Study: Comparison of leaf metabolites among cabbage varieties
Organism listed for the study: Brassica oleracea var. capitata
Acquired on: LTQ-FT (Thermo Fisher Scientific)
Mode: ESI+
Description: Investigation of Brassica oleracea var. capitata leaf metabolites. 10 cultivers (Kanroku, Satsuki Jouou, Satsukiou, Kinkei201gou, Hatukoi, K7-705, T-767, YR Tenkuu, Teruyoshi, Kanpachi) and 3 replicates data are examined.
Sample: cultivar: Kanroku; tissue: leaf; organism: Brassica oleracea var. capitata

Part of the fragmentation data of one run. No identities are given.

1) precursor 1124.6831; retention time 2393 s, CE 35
863.4272 / 2
994.5471 / 6
995.5795 / 7
1037.6357 / 3
1038.6592 / 3
1065.6202 / 84
1066.6108 / 100
1095.7251 / 3
1096.7197 / 3
1105.6978 / 19
1106.6550 / 25

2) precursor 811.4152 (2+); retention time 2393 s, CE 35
666.1049 / 14
680.1048 / 52
681.0278 / 8
722.7244 / 15
727.7731 / 4
736.6324 / 100
737.4438 / 21
788.1733 / 18
789.0248 / 4
793.3059 / 9
801.7183 / 7
1065.4636 / 7
1066.4375 / 6
1164.5078 / 15
1165.6086 / 12
1166.5255 / 4
1221.5864 / 6
1222.6383 / 6

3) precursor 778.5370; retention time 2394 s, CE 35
310.3043 / 8
336.2747 / 9
347.1361 / 11
371.1372 / 11
404.1002 / 9
408.9514 / 32
441.2631 / 27
453.0744 / 20
500.3292 / 100
518.2744 / 80
524.8248 / 13
539.2278 / 14
574.7662 / 8
643.2704 / 8
662.3522 / 8
689.3556 / 7
734.6082 / 11
760.6100 / 12

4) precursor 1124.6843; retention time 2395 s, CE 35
863.4756 / 3
994.5964 / 8
995.6949 / 7
1037.7290 / 3
1038.6447 / 3
1065.6743 / 100
1066.6530 / 94
1095.5753 / 3
1096.5664 / 4
1105.6641 / 25
1106.6223 / 24

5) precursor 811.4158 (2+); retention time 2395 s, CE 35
666.2098 / 20
679.8242 / 27
680.4825 / 59
722.6799 / 15
728.0937 / 8
736.4482 / 81
737.0893 / 100
788.2199 / 21
788.9727 / 10
793.1612 / 7
801.8161 / 9
1065.5933 / 11
1066.5736 / 6
1164.5861 / 19
1165.5792 / 20
1166.5187 / 6
1221.4868 / 9
1222.6143 / 8

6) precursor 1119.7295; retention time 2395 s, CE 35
422.9839 / 75
453.4349 / 30
469.8988 / 16
592.6354 / 14
596.0137 / 39
607.6097 / 90
615.4103 / 16
633.4679 / 42
719.6350 / 15
722.1490 / 18
781.5844 / 44
1008.2183 / 88
1014.7206 / 36
1061.3992 / 62
1089.8074 / 26
1091.7064 / 100
1101.4080 / 68

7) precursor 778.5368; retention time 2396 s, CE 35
279.2274 / 5
356.3334 / 4
419.0884 / 6
435.3412 / 7
444.8991 / 5
449.2956 / 8
500.3307 / 100
518.3459 / 55
662.6498 / 8
666.4362 / 20
679.1073 / 12
679.9821 / 6
680.6199 / 32
702.8278 / 6
734.3965 / 5
744.0146 / 5
759.1440 / 7
760.5962 / 7

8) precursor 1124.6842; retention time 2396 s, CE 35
898.5502 / 2
994.6077 / 8
995.7227 / 6
1037.6575 / 3
1038.6548 / 4
1065.7200 / 85
1066.6578 / 100
1095.6483 / 3
1096.7231 / 4
1105.6184 / 20
1106.6321 / 26

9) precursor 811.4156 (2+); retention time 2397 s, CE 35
666.1525 / 12
680.0748 / 46
680.9714 / 7
722.6450 / 11
723.5676 / 4
727.7173 / 4
736.5660 / 100
737.5561 / 18
788.1606 / 18
788.9250 / 4
793.6140 / 11
801.7280 / 4
1065.5349 / 7
1066.5625 / 4
1164.5415 / 16
1165.5784 / 11
1221.6255 / 5
1222.6305 / 4

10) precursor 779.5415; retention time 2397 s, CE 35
333.3518 / 5
351.3796 / 3
451.2299 / 5
500.3568 / 100
501.4042 / 19
518.1485 / 27
519.1326 / 11
561.8546 / 9
593.3984 / 3
626.2775 / 3
638.4343 / 3
666.9423 / 11
667.6133 / 29
680.4493 / 4
681.4681 / 25
697.5556 / 3
761.2097 / 23
762.2608 / 5

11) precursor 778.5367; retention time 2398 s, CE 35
326.0819 / 4
361.0230 / 4
373.0233 / 4
407.3942 / 6
497.0471 / 9
499.0988 / 9
500.4964 / 100
511.2922 / 7
518.4258 / 36
558.8003 / 11
593.0164 / 6
665.9705 / 11
680.1578 / 6
696.8618 / 19
700.2713 / 14
720.5638 / 6
721.2883 / 5
760.3622 / 15

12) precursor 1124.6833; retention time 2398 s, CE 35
864.6030 / 2
994.5630 / 5
995.5911 / 7
1037.6351 / 3
1038.6935 / 4
1065.6031 / 69
1066.6329 / 100
1095.6967 / 2
1096.6891 / 4
1105.6824 / 16
1106.6594 / 25
